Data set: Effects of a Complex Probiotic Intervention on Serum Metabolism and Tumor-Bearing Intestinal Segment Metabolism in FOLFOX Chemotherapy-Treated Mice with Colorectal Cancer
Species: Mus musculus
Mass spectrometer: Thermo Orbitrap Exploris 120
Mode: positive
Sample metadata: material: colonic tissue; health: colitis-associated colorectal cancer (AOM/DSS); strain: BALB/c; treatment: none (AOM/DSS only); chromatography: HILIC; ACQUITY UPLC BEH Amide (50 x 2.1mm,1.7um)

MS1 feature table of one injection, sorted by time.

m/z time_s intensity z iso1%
830.650 54 1.2e6 1 59
877.579 54 1.1e6 1 53
87.288 54 8.9e5 - -
438.358 54 8.8e5 - -
361.208 54 6.8e5 - -
151.123 54 6.5e5 - -
319.227 54 4.7e5 - -
95.060 54 4.0e5 - -
299.135 54 3.9e5 - -
206.066 54 3.7e5 - -
610.406 54 3.7e5 - -
705.448 54 3.1e5 - -
173.092 54 3.0e5 - -
262.139 55 3.0e6 1 11
335.221 55 1.8e6 1 21
313.154 55 1.7e6 1 19
317.211 55 1.3e6 1 24
125.038 55 7.6e5 - -
132.102 55 6.2e5 - -
899.561 55 4.5e5 1 59
252.109 55 4.0e5 - -
439.266 55 3.1e5 - -
371.230 55 8.8e5 1 18
313.273 55 8.1e5 1 22
258.279 55 5.9e5 - -
240.095 55 4.4e5 - -
273.091 55 4.3e5 - -
518.324 55 3.7e5 - -
467.277 56 3.4e6 1 26
288.155 56 2.8e6 1 14
449.266 56 1.0e6 1 28
423.214 56 9.1e5 1 22
648.338 56 6.9e5 1 35
110.071 56 6.5e5 - -
251.102 56 4.9e5 - -
325.103 56 3.5e5 - -
483.271 56 3.2e5 - -
407.240 57 1.5e6 1 24
507.269 57 1.3e6 1 24
523.243 57 1.2e6 1 27
530.345 57 6.7e5 1 31
212.103 57 6.5e5 - -
278.134 57 3.4e5 - -
165.051 57 1.7e6 - -
400.342 57 1.3e6 1 25
173.107 57 5.5e5 - -
271.140 57 4.5e5 - -
183.061 57 4.3e5 - -
172.108 57 4.0e5 - -
339.137 57 3.4e5 - -
186.221 58 2.4e6 1 16
248.124 58 6.0e5 - -
283.103 58 3.7e5 - -
151.061 59 6.8e5 - -
157.097 59 4.7e5 - -
357.213 59 4.5e5 - -
244.129 59 2.4e6 1 10
181.028 59 8.9e5 - -
119.081 59 8.7e5 - -
393.225 59 7.6e5 - -
122.081 59 4.8e5 - -
188.201 59 4.6e5 - -
210.087 59 3.7e5 - -
138.055 59 3.4e5 - -
150.112 60 1.9e6 - -
158.165 60 3.6e5 - -
170.092 60 2.8e6 - -
272.160 60 2.5e6 1 14
140.002 60 8.4e5 - -
199.001 60 6.6e5 - -
247.111 60 5.5e5 - -
305.153 61 6.8e5 - -
409.199 61 5.7e5 1 27
140.118 61 4.8e5 - -
200.128 61 3.4e5 - -
70.029 62 8.7e5 - -
254.111 62 8.5e5 - -
270.085 62 7.7e5 - -
594.413 62 7.2e5 1 34
614.381 62 3.4e5 - -
416.300 63 1.8e6 1 26
184.064 63 1.4e6 - -
375.130 63 5.8e5 1 20
350.211 63 5.8e5 - -
229.090 63 4.2e5 - -
368.167 63 3.5e5 - -
139.050 63 3.2e5 - -
262.139 63 2.4e6 1 9
331.205 63 1.0e6 1 18
378.321 63 6.3e5 - -
438.358 63 5.5e5 1 24
245.113 63 4.6e5 - -
592.397 63 4.4e5 - -
87.055 63 4.3e5 - -
323.109 63 4.2e5 - -
398.290 63 4.2e5 - -
239.102 63 4.1e5 - -
650.439 63 3.7e5 1 42
180.102 63 3.3e5 - -
131.162 64 1.2e6 - -
250.093 64 9.7e5 - -
157.072 64 4.9e5 - -
137.059 64 4.1e5 - -
125.071 64 3.7e5 - -
285.098 64 3.6e5 - -
590.381 64 3.2e5 - -
114.091 64 3.1e5 - -
187.082 64 3.5e5 - -
306.118 64 3.3e5 - -
737.104 64 3.0e5 - -
79.230 65 6.3e5 - -
735.993 65 5.3e5 - -
204.097 65 4.8e5 - -
743.095 65 4.4e5 - -
236.113 66 2.0e6 1 10
410.326 66 8.9e5 1 27
186.076 66 7.3e5 - -
733.996 66 6.0e5 - -
79.008 66 5.9e5 - -
222.097 66 5.6e5 - -
741.098 66 5.6e5 - -
79.452 66 5.6e5 - -
731.999 66 5.2e5 - -
288.289 66 4.7e5 - -
261.159 66 3.4e5 - -
267.058 66 3.4e5 - -
737.990 66 3.3e5 - -
718.021 66 3.1e5 - -
204.086 66 1.6e6 1 6
357.278 66 7.2e5 1 25
739.101 66 4.9e5 - -
637.369 66 4.3e5 1 36
113.034 67 2.5e6 1 5
245.076 67 2.3e6 1 10
177.043 67 2.2e6 - -
444.056 67 8.0e5 1 18
181.037 67 7.1e5 - -
497.060 67 5.7e5 - -
262.103 67 5.4e5 - -
658.066 67 5.4e5 - -
393.050 67 4.9e5 - -
719.057 68 3.4e6 1 6
338.050 68 3.3e6 - -
340.047 68 2.7e6 - -
179.040 68 2.3e6 - -
285.047 68 2.0e6 - -
707.075 68 1.9e6 1 5
336.053 68 1.9e6 - -
283.050 68 1.3e6 - -
287.044 68 1.3e6 - -
86.060 68 1.1e6 - -
342.044 68 1.1e6 - -
79.230 68 8.7e5 - -
499.057 68 8.4e5 - -
79.452 68 6.8e5 - -
552.059 68 6.3e5 - -
501.054 68 5.9e5 - -
448.050 68 5.5e5 - -
660.063 68 5.3e5 - -
391.053 68 5.0e5 - -
554.056 68 4.9e5 - -
553.058 68 4.4e5 - -
289.041 68 4.4e5 - -
605.063 68 4.4e5 1 42
662.060 68 4.3e5 - -
78.786 68 3.6e5 - -
79.674 68 3.6e5 - -
234.108 68 3.5e5 - -
656.069 68 3.3e5 - -
873.074 68 3.2e5 - -
551.061 68 3.2e5 - -
442.059 68 3.1e5 - -
84.081 68 2.3e6 1 5
90.091 68 3.6e5 - -
138.043 70 1.4e6 - -
257.113 71 5.0e5 - -
872.076 71 3.6e5 - -
551.320 72 1.4e6 1 33
1194.089 72 8.2e5 - -
1192.092 72 7.5e5 - -
272.100 72 5.0e5 - -
567.295 72 4.9e5 - -
244.079 72 4.3e5 - -
1188.095 72 3.4e5 - -
210.134 72 1.1e6 - -
311.040 72 7.9e5 - -
792.589 72 3.9e5 - -
570.457 72 3.1e5 - -
200.078 72 3.0e5 - -
566.381 73 1.7e6 1 34
178.072 73 5.1e5 - -
527.322 73 3.7e5 1 32
251.101 73 3.7e5 - -
160.024 73 3.0e5 - -
119.035 74 1.8e6 1 9
794.605 74 9.2e5 1 48
1190.094 74 5.6e5 - -
409.122 74 4.4e5 - -
160.061 74 4.2e5 - -
767.577 74 3.4e5 - -
